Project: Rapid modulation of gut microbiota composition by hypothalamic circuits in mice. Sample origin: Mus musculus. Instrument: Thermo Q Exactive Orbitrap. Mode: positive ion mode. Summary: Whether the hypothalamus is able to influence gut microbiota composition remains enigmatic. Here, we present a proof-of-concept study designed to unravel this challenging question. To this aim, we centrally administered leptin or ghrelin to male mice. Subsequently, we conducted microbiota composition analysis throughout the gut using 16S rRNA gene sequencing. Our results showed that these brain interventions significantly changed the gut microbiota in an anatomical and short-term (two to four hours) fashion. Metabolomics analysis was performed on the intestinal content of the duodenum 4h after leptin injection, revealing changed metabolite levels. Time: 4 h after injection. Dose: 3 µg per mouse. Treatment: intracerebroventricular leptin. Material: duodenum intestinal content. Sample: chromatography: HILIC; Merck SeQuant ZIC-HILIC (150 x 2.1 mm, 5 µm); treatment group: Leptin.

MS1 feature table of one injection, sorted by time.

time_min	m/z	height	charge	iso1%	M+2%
10.64	284.1601	3.1e5	-	-	-
10.64	348.1755	1.4e5	-	-	-
10.64	96.0574	1.0e5	-	-	-
10.64	102.1278	8.4e4	-	-	-
10.69	205.1183	1.0e6	-	-	-
10.69	176.1282	4.7e5	-	-	-
10.69	108.0575	1.9e5	-	-	-
10.69	155.1180	1.5e5	-	-	-
10.69	357.3554	1.4e5	-	-	-
10.69	117.0770	1.2e5	-	-	-
10.69	93.0448	1.1e5	-	-	-
10.69	131.1623	1.1e5	-	-	-
10.69	107.0604	9.9e4	-	-	-
10.69	75.0998	9.3e4	-	-	-
10.74	63.0636	1.6e6	-	-	-
10.74	117.0659	8.7e5	-	-	-
10.74	156.0422	3.4e5	-	-	-
10.74	284.0295	2.3e5	-	-	-
10.74	118.0652	1.3e5	-	-	-
10.80	63.0573	2.5e5	-	-	-
10.80	80.0072	1.9e5	-	-	-
10.80	116.0376	9.1e4	-	-	-
10.85	458.7699	1.1e6	-	-	-
10.85	376.8064	7.2e5	-	-	-
10.85	190.9119	2.1e5	-	-	-
10.85	112.8957	1.9e5	-	-	-
10.85	106.9506	1.9e5	-	-	-
10.85	79.9774	8.1e4	-	-	-
10.85	156.1384	6.0e4	-	-	-
10.90	80.9868	9.9e5	-	-	-
10.90	132.0656	7.5e5	-	-	-
10.90	121.0162	4.1e5	-	-	-
10.90	126.9207	2.7e5	-	-	-
10.90	192.1018	1.5e5	-	-	-
10.90	189.0172	1.4e5	-	-	-
10.90	502.4977	9.1e4	-	-	-
10.96	79.9925	1.0e6	-	-	-
10.96	83.0578	5.2e5	-	-	-
10.96	79.9932	3.8e5	-	-	-
10.96	133.1077	1.7e5	-	-	-
10.96	132.1439	8.9e4	-	-	-
10.96	173.1285	7.7e4	-	-	-
10.96	153.1021	7.6e4	-	-	-
11.01	310.1758	1.4e6	1	17	-
11.01	148.0038	7.7e5	-	-	-
11.01	141.0659	7.6e5	-	-	-
11.01	152.0221	5.7e5	-	-	-
11.01	177.1022	4.5e5	-	-	-
11.01	157.0972	4.5e5	-	-	-
11.01	185.9597	3.4e5	-	-	-
11.01	160.0757	3.2e5	-	-	-
11.01	448.2398	2.4e5	-	-	-
11.01	116.0673	2.1e5	-	-	-
11.01	164.0918	2.1e5	-	-	-
11.01	103.0866	1.7e5	-	-	-
11.01	143.0814	1.4e5	-	-	-
11.01	151.0581	9.5e4	-	-	-
11.01	140.0705	6.2e4	-	-	-
11.01	181.0720	5.6e4	-	-	-
11.06	70.0653	1.0e6	-	-	-
11.06	150.0760	7.0e5	-	-	-
11.06	116.1070	4.4e5	-	-	-
11.06	121.0644	4.2e5	-	-	-
11.06	206.1174	3.7e5	-	-	-
11.06	190.0896	1.6e5	-	-	-
11.06	118.0920	1.2e5	-	-	-
11.06	161.1071	9.2e4	-	-	-
11.06	115.0632	8.9e4	-	-	-
11.06	61.0287	8.9e4	-	-	-
11.06	130.1086	8.8e4	-	-	-
11.12	148.0968	1.3e6	-	-	-
11.12	162.0760	1.1e6	-	-	-
11.12	90.0766	7.8e5	-	-	-
11.12	347.1919	6.3e5	-	-	-
11.12	432.2449	5.7e5	-	-	-
11.12	333.1764	5.4e5	-	-	-
11.12	245.1857	5.1e5	-	-	-
11.12	215.0695	4.8e5	-	-	-
11.12	276.1550	3.3e5	-	-	-
11.12	371.1323	3.0e5	-	-	-
11.12	306.1656	2.8e5	-	-	-
11.12	786.5998	2.0e5	1	62	-
11.12	188.1029	1.9e5	-	-	-
11.12	173.0921	1.1e5	-	-	-
11.12	405.1977	7.5e4	-	-	-
11.12	81.0252	7.1e4	-	-	-
11.17	322.1065	5.3e5	-	-	-
11.17	314.1704	3.9e5	-	-	-
11.17	758.5685	2.8e5	-	-	-
11.17	334.1603	2.6e5	-	-	-
11.17	107.0654	2.5e5	-	-	-
11.17	374.2030	2.1e5	-	-	-
11.22	132.0677	1.3e6	-	-	-
11.22	239.1023	9.5e5	-	-	-
11.22	111.0917	5.6e5	-	-	-
11.22	90.0492	5.3e5	-	-	-
11.22	90.0483	4.6e5	-	-	-
11.22	120.1017	4.3e5	-	-	-
11.22	304.1499	4.1e5	-	-	-
11.22	418.2288	2.1e5	-	-	-
11.22	124.0726	2.0e5	-	-	-
11.22	81.0422	1.6e5	-	-	-
11.22	317.1816	1.4e5	-	-	-
11.22	377.3240	1.4e5	-	-	-
11.22	98.0601	1.3e5	-	-	-
11.27	87.0786	1.0e6	-	-	-
11.27	90.0784	9.4e5	-	-	-
11.27	90.0604	3.5e5	-	-	-
11.27	115.0503	3.1e5	-	-	-
11.27	172.0308	2.1e5	-	-	-
11.27	168.0921	1.6e5	-	-	-
11.27	90.0715	1.5e5	-	-	-
11.27	167.0834	1.4e5	-	-	-
11.27	111.0440	1.4e5	-	-	-
11.33	132.0865	1.1e6	-	-	-
11.33	132.0927	6.3e5	-	-	-
11.33	132.0970	5.2e5	-	-	-
11.33	144.0808	2.6e5	-	-	-
11.33	141.1022	1.8e5	-	-	-
11.38	146.0812	7.5e5	-	-	-
11.38	160.0967	5.8e5	-	-	-
11.38	407.2283	4.4e5	-	-	-
11.38	232.1289	4.0e5	-	-	-
11.38	361.2078	2.5e5	-	-	-
11.38	139.0865	1.8e5	-	-	-
11.38	114.0607	1.7e5	-	-	-
11.38	233.1493	1.6e5	-	-	-
11.38	390.1973	1.5e5	-	-	-
11.38	85.0671	9.3e4	-	-	-
11.44	123.0552	1.4e6	-	-	-
11.44	67.0418	6.7e5	-	-	-
11.44	205.1183	5.9e5	-	-	-
11.44	182.9852	5.2e5	-	-	-
11.44	188.1281	4.4e5	-	-	-
11.44	121.0648	4.2e5	-	-	-
11.44	92.0164	4.2e5	-	-	-
11.44	88.1121	3.8e5	-	-	-
11.44	171.1491	2.3e5	-	-	-
11.44	141.0659	1.5e5	-	-	-
11.44	195.1227	1.1e5	-	-	-
11.44	130.1226	1.0e5	-	-	-
11.44	142.1168	9.5e4	-	-	-
11.44	118.0651	9.5e4	-	-	-
11.44	197.0008	8.5e4	-	-	-
11.49	76.0393	7.1e5	-	-	-
11.49	122.0634	6.4e5	-	-	-
11.49	270.1446	2.3e5	-	-	-
11.49	341.1818	2.1e5	-	-	-
11.49	166.0935	1.9e5	-	-	-
11.49	114.0604	1.1e5	-	-	-
11.49	92.0368	7.2e4	-	-	-
11.54	84.0444	1.1e6	-	-	-
11.54	171.0764	5.8e5	-	-	-
11.54	442.2294	3.9e5	-	-	-
11.54	194.1023	3.8e5	-	-	-
11.54	123.0997	1.0e5	-	-	-
11.60	90.9758	1.8e6	-	-	-
11.60	192.0243	1.2e6	-	-	-
11.60	348.0701	1.1e6	-	-	-
11.60	269.1130	9.7e5	-	-	-
11.60	129.0659	8.5e5	-	-	-
11.60	122.0714	7.2e5	-	-	-
11.60	179.0484	3.8e5	-	-	-
11.60	156.1019	7.7e4	-	-	-
11.60	345.1756	7.6e4	-	-	-
11.65	214.0062	5.4e5	-	-	-
11.65	281.9935	4.7e5	-	-	-
11.65	64.0298	4.6e5	-	-	-
11.65	144.0478	3.5e5	-	-	-
11.65	370.0521	2.8e5	-	-	-
11.65	173.0434	2.2e5	-	-	-
11.65	122.0581	6.2e4	-	-	-
11.65	73.0762	4.6e4	-	-	-
11.70	64.0176	8.9e5	-	-	-
11.70	106.0394	8.0e5	-	-	-
11.70	91.9800	7.5e5	-	-	-
11.70	65.0130	6.1e5	-	-	-
11.70	134.0188	5.9e5	-	-	-
11.70	191.1026	4.2e5	-	-	-
11.70	64.0025	3.7e5	-	-	-
11.70	146.1652	1.9e5	-	-	-
11.70	216.9225	9.0e4	-	-	-
11.70	80.9479	8.5e4	-	-	-
11.70	235.0665	7.8e4	-	-	-
11.70	131.0492	7.5e4	-	-	-
11.70	107.0604	5.4e4	-	-	-
11.70	115.0724	4.8e4	-	-	-
11.76	231.1703	1.5e6	-	-	-
11.76	117.0677	6.5e4	-	-	-
11.81	133.1055	1.6e6	-	-	-
11.81	230.0957	1.0e6	-	-	-
11.81	64.0179	5.6e5	-	-	-
11.81	252.0776	5.4e5	-	-	-
11.81	105.0699	1.1e5	-	-	-
11.81	190.0861	5.8e4	-	-	-
11.81	209.9460	5.6e4	-	-	-
11.86	74.0965	1.1e6	-	-	-
11.86	169.0584	4.6e5	-	-	-
11.86	114.0619	3.8e5	-	-	-
11.86	435.2709	1.6e5	-	-	-
11.86	173.0784	1.4e5	-	-	-
11.86	217.1046	1.4e5	-	-	-
11.86	107.9668	1.3e5	-	-	-
11.86	342.0695	9.2e4	-	-	-
11.86	132.0618	7.5e4	-	-	-
11.86	175.9542	7.5e4	-	-	-
11.86	208.1192	6.5e4	-	-	-
11.92	76.0417	9.3e5	1	12	51
11.92	76.0413	7.0e5	-	-	-
11.92	77.0364	4.2e5	-	-	-
11.92	76.0216	3.1e5	-	-	-
11.92	76.0425	2.7e5	-	-	-
11.92	76.0576	2.6e5	-	-	-
11.97	191.1026	1.0e6	-	-	-
11.97	374.2032	7.5e5	-	-	-
11.97	396.1853	2.9e5	-	-	-
11.97	333.1767	1.1e5	-	-	-
11.97	83.0520	6.0e4	-	-	-
11.97	132.1125	6.0e4	-	-	-
12.02	177.0246	1.2e6	-	-	-
12.02	116.0342	4.2e5	-	-	-
12.02	166.0533	3.5e5	-	-	-
12.02	87.0553	3.5e5	-	-	-
12.02	388.2535	6.4e4	-	-	-
12.02	115.0502	5.0e4	-	-	-
12.02	109.0761	4.5e4	-	-	-
12.08	203.1026	1.9e6	-	-	-
12.08	110.0570	1.2e6	-	-	-
12.08	88.0393	7.5e5	-	-	-
12.08	60.0447	4.7e5	-	-	-
12.08	219.0975	4.2e5	-	-	-
12.08	173.0209	2.2e5	-	-	-
12.08	81.0470	1.4e5	-	-	-
12.08	74.0236	1.3e5	-	-	-
12.08	289.1502	9.2e4	-	-	-
12.08	467.2971	7.3e4	-	-	-
12.08	598.3179	5.7e4	-	-	-
12.13	133.1054	1.8e6	-	-	-
12.13	79.9898	1.4e6	-	-	-
12.13	74.0965	1.3e6	-	-	-
12.13	139.0552	6.6e5	-	-	-
12.13	178.0086	6.5e5	-	-	-
12.13	367.1431	5.6e5	-	-	-
12.13	67.0418	5.5e5	-	-	-
12.13	114.0622	4.6e5	-	-	-
12.13	120.1018	4.5e5	-	-	-
12.13	347.1923	3.4e5	-	-	-
12.13	277.1027	2.8e5	-	-	-
12.13	248.1240	2.7e5	-	-	-
12.13	164.0918	2.3e5	-	-	-
12.13	341.1817	2.1e5	-	-	-
12.13	132.0979	1.9e5	-	-	-
12.13	166.0805	1.8e5	-	-	-
12.13	327.1661	1.7e5	-	-	-
12.13	216.9847	1.6e5	-	-	-
12.13	434.2242	1.4e5	-	-	-
12.13	438.2342	1.2e5	-	-	-
12.13	304.1500	1.1e5	-	-	-
12.13	116.0672	9.4e4	-	-	-
12.13	149.0743	9.3e4	-	-	-
12.13	601.3336	9.0e4	-	-	-
12.13	798.4495	8.2e4	-	-	-
12.13	107.0492	6.8e4	-	-	-
12.13	196.1080	6.7e4	-	-	-
12.13	90.0784	6.2e4	-	-	-
12.13	167.1179	6.1e4	-	-	-
12.13	759.5708	5.9e4	-	-	-
12.13	166.0972	5.7e4	-	-	-
12.13	126.0219	5.5e4	-	-	-
12.13	189.1022	3.8e4	-	-	-
12.18	244.1291	7.8e5	-	-	-
12.18	306.1291	2.7e5	-	-	-
12.18	90.0582	1.8e5	-	-	-
12.18	572.3396	1.7e5	-	-	-
12.18	190.1074	1.4e5	-	-	-
12.18	349.1714	9.3e4	-	-	-
12.18	168.0932	7.6e4	-	-	-
12.18	149.0597	7.1e4	-	-	-
12.18	369.2124	6.0e4	-	-	-
12.23	221.1131	5.8e5	-	-	-
12.23	329.2180	4.1e5	-	-	-
12.23	326.1342	1.2e5	-	-	-
12.23	347.1558	9.1e4	-	-	-
12.29	218.1135	9.1e5	-	-	-
12.29	240.0954	3.7e5	-	-	-
12.29	152.0221	1.3e5	-	-	-
12.29	81.0422	1.1e5	-	-	-
12.29	504.2809	8.7e4	-	-	-
12.29	114.0740	8.2e4	-	-	-
12.29	200.1030	8.2e4	-	-	-
12.29	135.0916	8.1e4	-	-	-
12.29	123.0917	6.4e4	-	-	-
12.29	115.0726	6.4e4	-	-	-
12.29	179.0637	6.2e4	-	-	-
12.29	387.2963	6.1e4	-	-	-
12.29	420.2085	4.8e4	-	-	-
12.29	432.2802	4.3e4	-	-	-
12.34	139.1190	1.4e6	-	-	-
12.34	72.0809	1.2e6	-	-	-
12.34	122.0964	1.0e6	1	9	-
12.34	204.0979	1.0e6	-	-	-
12.34	319.1610	9.5e5	-	-	-
12.34	170.0924	7.3e5	1	8	-
12.34	249.1079	4.3e5	-	-	-
12.34	70.0653	4.0e5	-	-	-
12.34	284.1255	1.4e5	-	-	-
12.34	153.0658	1.3e5	-	-	-
12.34	106.0685	1.3e5	-	-	-
12.34	532.3246	1.0e5	-	-	-
12.34	472.3486	9.0e4	-	-	-
12.34	118.0818	8.8e4	-	-	-
12.34	121.0761	8.6e4	-	-	-
12.34	140.0703	8.0e4	-	-	-
12.34	222.1488	7.4e4	-	-	-
12.34	186.9809	4.4e4	-	-	-
12.39	437.1335	7.2e5	-	-	-
12.39	341.1430	3.1e5	-	-	-
12.39	425.2501	9.6e4	-	-	-
12.39	349.0540	6.9e4	-	-	-
12.39	300.2013	6.5e4	-	-	-
12.39	115.0502	5.0e4	-	-	-
12.39	131.1204	4.9e4	-	-	-
12.39	102.1278	4.9e4	-	-	-
12.45	205.0819	3.8e5	-	-	-
12.45	360.1875	1.5e5	-	-	-
12.45	81.0481	8.1e4	-	-	-
12.45	86.0236	5.5e4	-	-	-
12.45	146.0965	4.7e4	-	-	-
12.45	87.0999	4.3e4	-	-	-
12.50	230.1133	4.0e5	-	-	-
12.50	247.1650	3.3e5	-	-	-
12.50	430.3021	2.9e5	-	-	-
12.50	306.1292	2.1e5	-	-	-
12.50	382.2445	1.5e5	-	-	-
12.50	302.0632	1.3e5	-	-	-
12.50	229.1182	1.2e5	-	-	-
12.50	195.0877	9.1e4	-	-	-
12.50	518.3084	7.3e4	-	-	-
12.50	180.0879	5.7e4	-	-	-
12.50	475.2502	4.7e4	-	-	-
12.50	205.1181	4.6e4	-	-	-
12.50	228.1342	3.9e4	-	-	-
12.50	174.1237	3.4e4	-	-	-
12.55	640.4389	1.5e6	1	37	-
12.55	133.1055	1.2e6	-	-	-
12.55	204.0866	3.2e5	-	-	-
12.55	333.1400	2.8e5	-	-	-
12.55	89.0709	1.8e5	-	-	-
12.55	114.0553	1.3e5	-	-	-
12.55	469.2225	1.1e5	-	-	-
12.55	403.1933	1.1e5	-	-	-
12.55	324.2894	6.7e4	-	-	-
12.55	192.1084	5.3e4	-	-	-
12.61	104.0706	1.9e6	-	-	-
12.61	401.2868	5.7e5	1	21	-
12.61	113.0710	3.9e5	-	-	-
12.61	359.2033	2.8e5	-	-	-
12.61	179.1034	1.0e5	-	-	-
12.61	147.1153	4.5e4	-	-	-
12.61	167.0128	3.9e4	-	-	-
12.66	110.0574	1.7e5	-	-	-
12.66	151.0865	5.3e4	-	-	-
12.72	238.0449	1.8e6	-	-	-
12.72	242.1149	1.1e6	-	-	-
12.72	498.3396	7.6e5	1	22	-
12.72	198.0525	6.4e5	-	-	-
12.72	129.1022	3.3e5	-	-	-
12.72	122.0812	2.6e5	-	-	-
12.72	114.0980	1.7e5	-	-	-
12.72	354.2130	1.4e5	-	-	-
12.72	173.0209	1.4e5	-	-	-
12.72	469.2761	8.1e4	-	-	-
12.72	504.3182	7.1e4	-	-	-
12.72	101.0710	6.4e4	-	-	-
12.72	133.0990	6.3e4	-	-	-
12.72	83.0690	6.0e4	-	-	-
12.72	425.3368	5.9e4	-	-	-
12.72	301.1502	5.9e4	-	-	-
12.72	105.1104	5.6e4	-	-	-
12.72	256.1751	5.0e4	-	-	-
12.72	109.0717	5.0e4	-	-	-
12.77	248.1238	6.2e5	-	-	-
12.77	67.0418	5.1e5	-	-	-
12.77	610.3557	4.9e5	-	-	-
12.77	453.2817	3.8e5	-	-	-
12.77	249.6733	3.4e5	-	-	-
12.77	489.2301	2.8e5	-	-	-
12.77	146.0923	2.1e5	-	-	-
12.77	278.1344	2.1e5	-	-	-
12.77	407.2647	2.1e5	-	-	-
12.77	470.3335	2.1e5	-	-	-
12.77	451.2661	1.1e5	-	-	-
12.77	235.6702	1.0e5	-	-	-
12.77	140.0106	5.9e4	-	-	-
12.77	95.0564	4.9e4	-	-	-
12.83	234.1082	1.1e6	-	-	-
12.83	276.1187	8.4e5	-	-	-
12.83	314.1231	7.1e5	-	-	-
12.83	305.1452	1.3e5	-	-	-
12.83	458.3334	1.1e5	-	-	-
